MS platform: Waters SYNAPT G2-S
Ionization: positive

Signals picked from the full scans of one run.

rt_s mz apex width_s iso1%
64 176.128 4.9e3 25 -
64 289.149 4.5e3 26 -
64 179.081 4.4e3 21 -
64 348.068 4.2e3 12 -
64 185.042 3.9e3 30 -
64 186.021 3.4e3 29 -
64 186.112 2.8e3 30 -
64 141.102 2.6e3 30 -
64 358.111 1.9e3 21 -
68 255.096 6.0e3 17 -
68 124.076 4.9e3 30 -
68 264.053 4.4e3 16 -
68 348.050 4.3e3 16 -
68 218.048 2.8e3 21 -
68 260.112 2.2e3 21 -
73 270.109 5.2e3 21 -
73 423.088 4.6e3 26 -
76 263.888 5.6e3 17 -
76 287.072 5.3e3 26 -
76 228.085 5.3e3 50 -
76 237.086 5.2e3 21 -
76 188.091 4.3e3 33 -
76 169.061 3.4e3 47 -
81 285.082 5.6e3 24 -
81 214.107 4.9e3 17 -
81 184.108 4.8e3 12 -
81 249.872 4.7e3 17 -
81 157.097 3.4e3 43 -
81 207.076 2.6e3 29 -
81 286.088 2.4e3 17 -
81 199.056 1.8e3 21 -
85 265.084 6.3e3 29 -
85 270.095 5.7e3 72 -
85 316.136 5.4e3 21 -
85 293.114 5.1e3 17 -
85 357.176 5.0e3 21 -
85 241.082 3.5e3 29 -
85 291.154 1.6e3 21 -
90 272.123 6.8e3 16 -
90 179.070 1.4e3 16 -
93 195.076 5.3e3 12 -
93 129.055 5.1e3 56 -
93 342.117 5.0e3 30 -
93 126.023 1.8e3 26 -
97 129.103 5.6e3 56 -
97 261.087 5.4e3 17 -
97 191.081 4.4e3 47 -
97 279.097 4.1e3 51 -
97 299.066 3.0e3 43 -
102 241.118 6.1e3 30 -
102 584.265 6.0e3 24 -
102 286.175 4.2e3 35 -
106 200.091 6.9e3 23 -
106 193.097 6.3e3 60 -
106 288.143 3.0e3 21 -
111 182.118 4.3e3 42 -
111 327.165 2.8e3 42 -
114 257.149 5.9e3 30 -
114 320.159 4.8e3 43 -
120 138.092 6.3e3 39 -
120 222.112 5.9e3 34 -
120 223.108 5.2e3 43 -
120 148.040 4.1e3 27 -
120 233.092 3.5e3 51 -
120 111.044 3.5e3 39 -
120 172.076 3.5e3 85 -
120 284.112 3.0e3 22 -
123 237.073 6.2e3 38 -
123 218.082 5.4e3 30 -
123 248.094 4.6e3 25 -
123 232.097 3.0e3 38 -
127 212.128 4.4e3 25 -
132 326.171 4.9e3 30 -
132 163.075 4.8e3 60 -
132 155.070 4.7e3 27 -
132 117.057 4.7e3 44 -
136 174.055 6.6e3 48 -
136 230.083 6.0e3 25 -
136 274.109 4.8e3 34 -
136 128.062 4.7e3 74 -
136 291.133 3.6e3 60 -
141 266.101 6.7e3 69 -
141 329.192 6.3e3 43 -
141 165.055 6.1e3 57 -
141 437.140 4.3e3 51 -
145 176.071 6.7e3 61 -
145 284.146 6.6e3 69 -
145 415.157 5.3e3 39 -
145 205.122 4.1e3 65 -
145 342.098 3.9e3 35 -
150 310.128 5.0e3 56 -
150 413.141 3.2e3 26 -
154 173.096 6.3e3 48 -
154 325.124 4.6e3 34 -
154 177.091 4.1e3 53 -
154 353.156 3.6e3 39 -
154 267.157 3.5e3 34 -
154 245.115 3.4e3 30 -
157 193.085 6.7e3 44 -
157 251.089 6.7e3 35 -
